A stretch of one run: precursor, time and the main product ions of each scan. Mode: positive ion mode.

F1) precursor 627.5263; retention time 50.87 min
# ProductMz,Rel. Int.
91.0531,224
93.0686,188
95.0843,479
97.0999,140
105.0685,219
109.0998,249
119.0839,322
121.0995,154
123.1151,160
133.0992,237
203.1764,214
341.3003,999
395.3099,122
627.5246,493

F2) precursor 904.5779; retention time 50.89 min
# ProductMz,Rel. Int.
231.1671,463
386.0973,216
528.4463,310
581.5005,325
590.6774,333
627.6221,264
718.3540,691
845.6584,938
860.5593,342
885.6604,471
887.0303,999
888.1046,737

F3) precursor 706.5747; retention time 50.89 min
# ProductMz,Rel. Int.
184.0705,999
185.0741,304
186.0748,240

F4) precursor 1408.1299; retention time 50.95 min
# ProductMz,Rel. Int.
703.6504,815
704.6221,999
705.6226,318
717.6440,36
718.6404,50
886.6934,477
887.6757,808
888.6689,324

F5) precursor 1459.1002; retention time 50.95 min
# ProductMz,Rel. Int.
703.6925,469
717.6771,36
756.5844,642
770.6864,80
939.7190,999

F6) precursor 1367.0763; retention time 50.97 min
# ProductMz,Rel. Int.
664.5703,999
665.2869,31
678.6226,75
703.6145,580
717.6517,40
847.5962,796
886.6486,46

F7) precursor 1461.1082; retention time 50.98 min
# ProductMz,Rel. Int.
703.6365,427
704.5955,478
705.6858,100
756.5508,599
757.5779,688
758.5325,176
770.6415,51
771.5984,89
939.6174,657
940.6331,999
941.6382,264

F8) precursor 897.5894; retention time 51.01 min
# ProductMz,Rel. Int.
283.0703,133
401.2884,93
568.1528,95
627.5707,208
637.5530,999
638.6641,108
703.5741,123
712.8655,155
726.5254,93
785.7358,137
823.9526,88
838.7006,129
864.5199,82
880.2556,125

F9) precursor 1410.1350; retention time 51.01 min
# ProductMz,Rel. Int.
124.9979,52
184.0704,999
185.0740,220
186.0747,118

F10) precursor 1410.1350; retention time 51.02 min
# ProductMz,Rel. Int.
688.7505,30
703.6407,273
704.6646,803
705.6503,999
706.6501,746
707.6044,289
718.7424,44
719.7495,31
720.8368,37
887.0657,95
887.7825,291
888.7238,743
889.7339,654
890.6992,291

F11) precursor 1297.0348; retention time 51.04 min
# ProductMz,Rel. Int.
594.5817,974
608.6284,71
703.7200,999
717.7113,39
777.5862,411
778.3060,47
806.7728,317

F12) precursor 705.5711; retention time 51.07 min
# ProductMz,Rel. Int.
184.0706,999
185.0742,279
186.0749,119

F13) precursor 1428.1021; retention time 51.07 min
# ProductMz,Rel. Int.
146.9796,75
542.4826,948
666.4731,999
725.5457,279

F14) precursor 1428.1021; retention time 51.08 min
# ProductMz,Rel. Int.
542.5016,153
666.5183,317
717.6100,30
725.5815,999

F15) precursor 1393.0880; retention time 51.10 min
# ProductMz,Rel. Int.
689.5192,32
690.5558,999
691.6044,729
703.5872,465
704.5928,466
705.6027,83
717.6937,32
872.6528,51
873.6619,808
874.7113,432
886.6445,30
887.7179,40

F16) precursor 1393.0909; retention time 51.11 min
# ProductMz,Rel. Int.
688.5935,34
689.8879,88
690.6027,999
703.6119,545
704.6068,128
717.6641,36
872.8326,106
873.6392,684
886.7288,49

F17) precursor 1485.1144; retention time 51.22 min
# ProductMz,Rel. Int.
703.5935,533
704.5596,99
717.6461,36
780.5443,148
781.6138,177
782.6024,728
796.5569,95
963.7130,145
964.6851,218
965.6381,999
966.4294,39

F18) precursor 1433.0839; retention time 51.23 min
# ProductMz,Rel. Int.
703.6903,563
717.7457,30
726.6522,32
727.6385,39
728.7206,34
730.5315,712
744.6143,78
913.6149,999

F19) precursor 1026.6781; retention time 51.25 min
# ProductMz,Rel. Int.
241.9169,50
256.2592,165
266.2808,205
284.2905,381
284.7533,48
296.6928,50
302.2991,99
522.5159,999
523.8791,51
566.4194,55
595.6097,48
678.4389,48
901.3481,48
922.3041,51

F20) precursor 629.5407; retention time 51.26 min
# ProductMz,Rel. Int.
93.0686,292
95.0843,999
97.0999,306
107.0841,279
109.0997,681
111.1153,140
119.0839,131
121.0995,452
123.1151,297
135.1149,399
149.1303,181
265.2489,175
339.2844,327
629.5403,700

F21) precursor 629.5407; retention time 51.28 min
# ProductMz,Rel. Int.
265.2266,85
273.1626,93
291.1915,56
339.2641,999
341.3985,122
342.3188,189
343.3283,99
345.2895,43
347.2968,90
555.6102,53

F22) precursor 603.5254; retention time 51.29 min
# ProductMz,Rel. Int.
93.0686,110
95.0842,702
97.0998,316
107.0840,117
109.0997,486
111.1152,137
121.0994,257
123.1151,278
135.1148,215
137.1305,118
149.1301,119
265.2487,193
341.2999,564
603.5250,999

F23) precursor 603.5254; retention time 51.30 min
# ProductMz,Rel. Int.
135.0676,42
149.1426,32
245.2552,55
247.2350,101
263.3204,73
265.2471,481
267.3107,44
313.2906,77
319.2829,88
321.3148,135
339.3194,32
341.3170,999
529.5240,119
547.6692,41

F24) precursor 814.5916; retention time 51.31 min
# ProductMz,Rel. Int.
184.1111,999
508.4376,202
528.5701,92
631.4608,166
692.4919,302
705.4623,176
712.6063,455
716.5487,693
782.7557,257
785.5676,135
796.6620,409
797.6083,455

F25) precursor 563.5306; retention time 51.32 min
# ProductMz,Rel. Int.
127.1411,102
155.1523,192
169.1707,143
207.1631,75
223.1746,51
225.1840,347
263.2568,409
265.2244,170
281.2790,999
307.3122,126
321.3298,205
323.2825,381
462.1822,54
545.5840,111

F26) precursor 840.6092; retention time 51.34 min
# ProductMz,Rel. Int.
184.0945,446
309.1729,72
459.5068,84
574.3714,60
627.5516,96
654.6244,106
655.7213,999
686.5551,91
766.4813,62
781.6599,454
782.5341,321
804.8258,59
822.6368,453
823.7333,100

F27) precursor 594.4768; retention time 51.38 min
# ProductMz,Rel. Int.
104.1057,999
124.9981,35
184.0705,173
594.4768,432

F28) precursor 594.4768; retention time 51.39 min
# ProductMz,Rel. Int.
184.1389,138
235.2064,139
368.2835,196
382.3116,90
518.6984,132
536.0933,515
538.4249,141
576.5793,999
577.5089,195
579.3042,282
588.3887,439

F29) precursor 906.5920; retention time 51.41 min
# ProductMz,Rel. Int.
184.0975,128
307.3474,139
322.2393,194
329.0141,189
417.3399,200
429.2175,273
577.4409,200
624.6301,120
846.3969,665
847.8208,741
848.6292,999
870.8127,387
888.5599,350
889.7223,413

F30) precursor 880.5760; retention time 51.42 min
# ProductMz,Rel. Int.
184.1493,509
199.1315,403
468.4341,300
478.3094,309
527.2817,338
564.4724,372
568.4399,235
619.2838,254
691.0131,466
793.7271,322
820.5211,503
821.8162,999
822.6947,533
862.7079,885

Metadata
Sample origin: Homo sapiens
Mass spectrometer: LTQ Orbitrap Velos
Treatment: pandemic H1N1 influenza virus (Cal04)
Extract: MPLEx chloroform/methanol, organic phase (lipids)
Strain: Calu-3
Time: 36 h
Material: cultured lung cells, lipid extract
Method: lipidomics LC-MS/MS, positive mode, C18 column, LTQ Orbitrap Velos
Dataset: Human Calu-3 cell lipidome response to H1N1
